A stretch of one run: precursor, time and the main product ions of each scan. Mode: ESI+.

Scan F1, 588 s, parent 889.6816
mz:576.503 int:29
mz:578.520 int:21
mz:601.516 int:65
mz:602.519 int:138
mz:604.531 int:43
mz:607.552 int:23
mz:633.538 int:31
mz:872.735 int:39
mz:873.688 int:72
mz:889.671 int:1000

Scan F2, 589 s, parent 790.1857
mz:493.424 int:295
mz:495.440 int:187
mz:517.422 int:296
mz:519.442 int:188
mz:520.509 int:352
mz:534.523 int:1000
mz:545.453 int:160
mz:552.533 int:256
mz:573.484 int:318
mz:575.504 int:164

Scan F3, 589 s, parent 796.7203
mz:496.440 int:86
mz:497.444 int:117
mz:498.449 int:117
mz:521.446 int:98
mz:522.450 int:144
mz:523.454 int:103
mz:577.510 int:81
mz:578.513 int:119
mz:579.516 int:116
mz:796.718 int:1000

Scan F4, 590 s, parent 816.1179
mz:495.440 int:591
mz:517.426 int:363
mz:519.440 int:1000
mz:521.456 int:519
mz:534.524 int:584
mz:543.440 int:439
mz:549.487 int:363
mz:575.503 int:352
mz:599.501 int:679
mz:799.678 int:457

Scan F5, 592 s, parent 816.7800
mz:495.439 int:73
mz:517.423 int:80
mz:519.439 int:295
mz:521.455 int:106
mz:534.523 int:301
mz:543.439 int:67
mz:578.549 int:53
mz:599.499 int:172
mz:799.678 int:134
mz:816.775 int:1000

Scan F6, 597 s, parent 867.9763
mz:523.465 int:297
mz:573.478 int:119
mz:575.495 int:142
mz:594.522 int:191
mz:595.462 int:144
mz:597.481 int:460
mz:608.557 int:120
mz:835.717 int:186
mz:850.756 int:313
mz:853.724 int:1000

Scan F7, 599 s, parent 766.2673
mz:211.210 int:64
mz:265.255 int:63
mz:467.411 int:919
mz:493.424 int:765
mz:495.437 int:295
mz:521.456 int:893
mz:523.480 int:293
mz:549.488 int:1000
mz:577.518 int:363
mz:749.651 int:105

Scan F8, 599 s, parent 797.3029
mz:496.442 int:533
mz:497.446 int:732
mz:498.449 int:433
mz:522.459 int:578
mz:523.462 int:1000
mz:524.466 int:827
mz:551.493 int:710
mz:552.497 int:605
mz:579.524 int:578
mz:580.527 int:586

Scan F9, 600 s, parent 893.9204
mz:577.514 int:196
mz:578.522 int:373
mz:594.514 int:198
mz:597.477 int:156
mz:599.500 int:231
mz:601.512 int:189
mz:619.526 int:218
mz:620.530 int:509
mz:876.774 int:804
mz:879.740 int:1000

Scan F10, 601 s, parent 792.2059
mz:493.423 int:399
mz:495.442 int:977
mz:519.440 int:1000
mz:521.459 int:388
mz:523.468 int:65
mz:547.471 int:664
mz:549.489 int:107
mz:575.504 int:942
mz:577.515 int:115
mz:603.536 int:134

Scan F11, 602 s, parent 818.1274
mz:519.441 int:738
mz:521.456 int:1000
mz:523.472 int:314
mz:545.458 int:686
mz:547.470 int:426
mz:551.503 int:229
mz:573.489 int:501
mz:575.504 int:278
mz:601.518 int:884
mz:799.671 int:395

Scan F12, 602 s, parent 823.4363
mz:522.459 int:410
mz:523.464 int:712
mz:524.471 int:863
mz:525.478 int:811
mz:526.481 int:560
mz:548.475 int:554
mz:549.478 int:1000
mz:550.482 int:883
mz:577.509 int:817
mz:578.512 int:738

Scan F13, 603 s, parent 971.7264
mz:116.969 int:58
mz:195.036 int:968
mz:601.514 int:52
mz:623.502 int:88
mz:624.506 int:140
mz:625.515 int:81
mz:626.521 int:148
mz:846.530 int:56
mz:954.752 int:84
mz:971.724 int:1000

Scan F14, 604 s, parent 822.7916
mz:522.460 int:526
mz:523.466 int:736
mz:524.475 int:791
mz:525.478 int:788
mz:547.472 int:293
mz:548.475 int:864
mz:549.478 int:1000
mz:576.507 int:657
mz:577.510 int:848
mz:605.541 int:302

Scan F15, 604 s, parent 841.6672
mz:236.238 int:94
mz:262.253 int:599
mz:263.257 int:296
mz:264.267 int:68
mz:559.564 int:112
mz:584.578 int:228
mz:585.577 int:577
mz:613.614 int:71
mz:825.693 int:249
mz:841.665 int:1000

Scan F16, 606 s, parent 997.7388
mz:116.969 int:54
mz:195.037 int:1000
mz:339.292 int:56
mz:575.502 int:174
mz:601.520 int:358
mz:623.506 int:160
mz:625.519 int:241
mz:649.518 int:147
mz:905.761 int:48
mz:997.735 int:750

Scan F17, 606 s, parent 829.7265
mz:261.222 int:25
mz:509.453 int:25
mz:547.470 int:29
mz:549.486 int:70
mz:551.501 int:57
mz:573.486 int:179
mz:575.501 int:23
mz:601.515 int:120
mz:811.715 int:84
mz:829.722 int:1000

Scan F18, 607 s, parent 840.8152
mz:236.237 int:34
mz:262.252 int:198
mz:264.267 int:24
mz:538.487 int:14
mz:558.560 int:36
mz:560.575 int:17
mz:584.572 int:135
mz:586.594 int:25
mz:612.609 int:24
mz:840.811 int:1000

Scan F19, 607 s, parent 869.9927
mz:262.252 int:1000
mz:263.255 int:871
mz:264.265 int:772
mz:549.486 int:896
mz:573.488 int:879
mz:575.502 int:732
mz:586.579 int:822
mz:587.583 int:798
mz:597.487 int:922
mz:599.495 int:815

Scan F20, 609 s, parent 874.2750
mz:574.490 int:334
mz:575.500 int:582
mz:576.506 int:1000
mz:577.510 int:523
mz:578.520 int:213
mz:599.502 int:268
mz:600.506 int:740
mz:601.511 int:421
mz:856.746 int:208
mz:857.749 int:280

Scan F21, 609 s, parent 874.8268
mz:574.489 int:508
mz:575.496 int:747
mz:576.503 int:941
mz:577.507 int:1000
mz:578.521 int:380
mz:579.523 int:369
mz:600.505 int:836
mz:601.508 int:952
mz:603.523 int:345
mz:857.746 int:788

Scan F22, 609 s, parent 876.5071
mz:575.495 int:391
mz:576.503 int:699
mz:577.508 int:1000
mz:578.514 int:887
mz:579.518 int:691
mz:600.505 int:285
mz:601.508 int:587
mz:602.513 int:694
mz:603.518 int:617
mz:859.755 int:634

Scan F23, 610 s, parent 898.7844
mz:263.236 int:152
mz:339.288 int:137
mz:575.500 int:204
mz:599.499 int:1000
mz:601.513 int:800
mz:603.528 int:175
mz:625.516 int:190
mz:863.745 int:256
mz:881.754 int:1000
mz:898.780 int:505

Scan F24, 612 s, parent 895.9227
mz:262.252 int:107
mz:551.507 int:204
mz:575.504 int:132
mz:597.485 int:162
mz:599.505 int:379
mz:601.515 int:195
mz:603.533 int:139
mz:615.498 int:115
mz:863.720 int:136
mz:881.753 int:1000

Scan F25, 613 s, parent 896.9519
mz:311.236 int:105
mz:549.486 int:133
mz:551.501 int:1000
mz:575.501 int:608
mz:577.519 int:153
mz:597.483 int:238
mz:599.501 int:572
mz:601.515 int:194
mz:623.500 int:772
mz:879.740 int:458

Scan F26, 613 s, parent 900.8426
mz:599.499 int:381
mz:600.505 int:799
mz:601.509 int:1000
mz:602.519 int:872
mz:603.524 int:983
mz:604.536 int:302
mz:605.539 int:334
mz:627.526 int:157
mz:865.753 int:138
mz:883.763 int:843

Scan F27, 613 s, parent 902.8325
mz:577.511 int:84
mz:599.495 int:100
mz:600.504 int:275
mz:601.509 int:573
mz:602.515 int:821
mz:603.521 int:1000
mz:604.527 int:712
mz:605.532 int:596
mz:606.543 int:132
mz:885.769 int:757

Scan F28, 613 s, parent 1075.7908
mz:116.970 int:62
mz:195.036 int:1000
mz:599.501 int:51
mz:601.515 int:51
mz:621.482 int:63
mz:623.500 int:61
mz:903.739 int:712
mz:1075.783 int:717

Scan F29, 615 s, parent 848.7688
mz:549.483 int:1000
mz:550.477 int:216
mz:550.850 int:236
mz:551.211 int:234
mz:551.498 int:347
mz:575.498 int:714
mz:577.513 int:562
mz:603.529 int:630
mz:831.739 int:196
mz:848.764 int:297

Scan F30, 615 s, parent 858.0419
mz:265.251 int:130
mz:313.272 int:114
mz:339.288 int:102
mz:549.482 int:553
mz:551.499 int:374
mz:575.500 int:1000
mz:577.514 int:615
mz:601.517 int:531
mz:603.530 int:660
mz:839.748 int:203

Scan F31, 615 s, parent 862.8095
mz:561.485 int:272
mz:562.489 int:576
mz:563.497 int:1000
mz:564.505 int:677
mz:565.509 int:744
mz:577.507 int:346
mz:588.506 int:289
mz:589.508 int:410
mz:602.522 int:444
mz:603.525 int:667

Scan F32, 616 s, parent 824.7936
mz:523.469 int:294
mz:524.475 int:742
mz:525.477 int:713
mz:549.486 int:260
mz:550.490 int:895
mz:551.493 int:1000
mz:553.508 int:130
mz:577.517 int:134
mz:578.521 int:490
mz:579.524 int:672

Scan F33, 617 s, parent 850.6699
mz:550.490 int:669
mz:551.494 int:756
mz:552.505 int:446
mz:553.508 int:453
mz:575.502 int:335
mz:576.505 int:910
mz:577.508 int:1000
mz:578.520 int:322
mz:579.524 int:367
mz:605.540 int:327

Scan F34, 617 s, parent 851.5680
mz:550.489 int:405
mz:551.493 int:647
mz:552.499 int:627
mz:553.507 int:391
mz:554.511 int:252
mz:576.505 int:541
mz:577.508 int:1000
mz:578.512 int:884
mz:579.523 int:269
mz:580.527 int:212

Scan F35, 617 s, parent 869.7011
mz:262.252 int:130
mz:263.255 int:60
mz:264.268 int:45
mz:585.577 int:38
mz:587.589 int:38
mz:612.605 int:47
mz:613.606 int:112
mz:853.723 int:159
mz:866.939 int:20
mz:869.700 int:1000

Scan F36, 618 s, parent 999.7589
mz:116.968 int:48
mz:195.035 int:1000
mz:575.495 int:28
mz:601.513 int:42
mz:603.534 int:45
mz:929.757 int:270
mz:939.738 int:56
mz:999.751 int:505

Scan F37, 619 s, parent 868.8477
mz:236.238 int:8
mz:262.253 int:126
mz:264.268 int:46
mz:364.356 int:5
mz:392.388 int:7
mz:584.577 int:29
mz:586.593 int:38
mz:612.605 int:101
mz:866.085 int:9
mz:868.847 int:1000

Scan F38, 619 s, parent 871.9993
mz:573.484 int:228
mz:574.492 int:275
mz:575.503 int:1000
mz:576.506 int:165
mz:577.522 int:268
mz:599.503 int:689
mz:601.515 int:327
mz:615.498 int:161
mz:854.735 int:216
mz:855.748 int:311

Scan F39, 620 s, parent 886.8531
mz:565.517 int:290
mz:575.499 int:238
mz:577.514 int:209
mz:587.503 int:570
mz:589.518 int:1000
mz:599.503 int:464
mz:601.516 int:633
mz:603.529 int:229
mz:868.845 int:379
mz:869.759 int:386

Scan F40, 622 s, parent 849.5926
mz:549.487 int:402
mz:550.491 int:668
mz:551.503 int:276
mz:552.506 int:464
mz:575.503 int:571
mz:576.506 int:1000
mz:577.518 int:178
mz:578.521 int:341
mz:603.534 int:110
mz:604.538 int:279

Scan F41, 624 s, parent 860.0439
mz:537.486 int:684
mz:549.486 int:240
mz:563.503 int:1000
mz:575.496 int:183
mz:577.514 int:860
mz:591.530 int:173
mz:601.514 int:266
mz:602.520 int:578
mz:603.524 int:569
mz:841.752 int:355

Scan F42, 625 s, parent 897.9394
mz:265.253 int:148
mz:575.500 int:390
mz:587.501 int:194
mz:589.515 int:966
mz:591.531 int:855
mz:599.502 int:168
mz:600.506 int:142
mz:601.518 int:1000
mz:603.531 int:771
mz:615.531 int:466

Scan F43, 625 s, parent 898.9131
mz:339.290 int:45
mz:551.502 int:88
mz:577.519 int:489
mz:597.489 int:46
mz:599.503 int:812
mz:601.518 int:1000
mz:603.533 int:168
mz:625.519 int:204
mz:863.748 int:49
mz:881.757 int:437

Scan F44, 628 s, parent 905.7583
mz:603.530 int:129
mz:604.537 int:546
mz:605.540 int:1000
mz:606.543 int:785
mz:888.797 int:79

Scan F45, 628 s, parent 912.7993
mz:565.517 int:47
mz:591.537 int:91
mz:599.497 int:89
mz:613.518 int:49
mz:615.534 int:65
mz:625.514 int:53
mz:630.613 int:76
mz:895.774 int:127
mz:909.777 int:148
mz:912.795 int:1000

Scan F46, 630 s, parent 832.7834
mz:523.476 int:334
mz:535.509 int:1000
mz:537.522 int:363
mz:551.501 int:761
mz:559.509 int:234
mz:561.519 int:496
mz:575.504 int:426
mz:579.535 int:210
mz:587.541 int:458
mz:815.747 int:281

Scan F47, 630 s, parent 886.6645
mz:265.253 int:31
mz:339.289 int:38
mz:589.517 int:29
mz:601.518 int:69
mz:602.523 int:107
mz:603.532 int:495
mz:604.536 int:1000
mz:606.551 int:32
mz:630.550 int:35
mz:868.780 int:143

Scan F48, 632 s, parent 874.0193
mz:574.492 int:257
mz:575.504 int:906
mz:576.505 int:1000
mz:577.516 int:475
mz:578.523 int:145
mz:599.508 int:321
mz:600.508 int:536
mz:601.520 int:434
mz:602.518 int:224
mz:856.747 int:427

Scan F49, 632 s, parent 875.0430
mz:263.237 int:24
mz:573.484 int:28
mz:575.502 int:1000
mz:576.505 int:27
mz:577.518 int:825
mz:601.518 int:949
mz:602.521 int:28
mz:603.533 int:123
mz:839.743 int:22
mz:857.756 int:121

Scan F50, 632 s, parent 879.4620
mz:576.505 int:72
mz:577.515 int:264
mz:578.521 int:678
mz:579.525 int:1000
mz:580.529 int:748
mz:581.540 int:89
mz:603.534 int:66
mz:604.538 int:361
mz:605.541 int:706
mz:606.545 int:568

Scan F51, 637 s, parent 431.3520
mz:116.968 int:285
mz:151.076 int:51
mz:165.091 int:244
mz:166.093 int:171
mz:167.071 int:155
mz:167.097 int:75
mz:195.036 int:735
mz:237.083 int:1000
mz:403.351 int:65
mz:413.363 int:73

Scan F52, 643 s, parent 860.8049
mz:561.522 int:540
mz:563.538 int:987
mz:573.484 int:74
mz:575.499 int:145
mz:587.537 int:395
mz:589.554 int:324
mz:601.517 int:193
mz:603.528 int:68
mz:843.777 int:248
mz:860.801 int:1000

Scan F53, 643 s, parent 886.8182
mz:265.250 int:60
mz:577.513 int:329
mz:579.528 int:328
mz:587.539 int:525
mz:589.554 int:1000
mz:591.569 int:70
mz:599.501 int:89
mz:601.514 int:167
mz:605.544 int:350
mz:869.793 int:312

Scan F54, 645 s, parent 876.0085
mz:575.502 int:531
mz:576.506 int:1000
mz:577.519 int:678
mz:578.522 int:769
mz:579.534 int:36
mz:601.518 int:429
mz:602.523 int:948
mz:603.533 int:230
mz:604.536 int:121
mz:858.765 int:180

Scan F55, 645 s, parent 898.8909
mz:264.269 int:136
mz:577.515 int:126
mz:599.502 int:748
mz:601.519 int:1000
mz:603.535 int:106
mz:614.625 int:137
mz:616.635 int:106
mz:881.763 int:375
mz:883.770 int:295
mz:898.895 int:877

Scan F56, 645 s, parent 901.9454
mz:599.505 int:33
mz:600.505 int:68
mz:601.518 int:525
mz:602.522 int:1000
mz:603.532 int:377
mz:604.538 int:555
mz:605.547 int:25
mz:628.540 int:24
mz:884.776 int:212
mz:898.953 int:23

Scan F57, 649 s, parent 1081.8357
mz:116.968 int:57
mz:195.036 int:1000
mz:799.731 int:34
mz:825.749 int:21
mz:923.797 int:20
mz:1081.829 int:879

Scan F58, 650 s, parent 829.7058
mz:285.112 int:15
mz:299.128 int:108
mz:429.337 int:15
mz:550.401 int:66
mz:551.407 int:15
mz:563.409 int:136
mz:801.707 int:26
mz:814.679 int:16
mz:827.074 int:19
mz:829.705 int:1000

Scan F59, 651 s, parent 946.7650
mz:601.517 int:230
mz:604.537 int:343
mz:605.541 int:339
mz:618.553 int:328
mz:619.557 int:367
mz:632.568 int:279
mz:633.573 int:314
mz:645.578 int:284
mz:646.585 int:768
mz:647.589 int:1000

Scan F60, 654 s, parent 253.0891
mz:59.065 int:477
mz:88.938 int:34
mz:114.952 int:43
mz:116.969 int:950
mz:134.979 int:74
mz:152.990 int:36
mz:195.036 int:1000
mz:253.090 int:84

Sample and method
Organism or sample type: Homo sapiens
Method: QTOF positive mode
Material: white subcutaneous adipose tissue
Study: Metabolomics Workbench ST000662 - GNPS - Lipidomics of hormone-sensitive lipase variants
Accession: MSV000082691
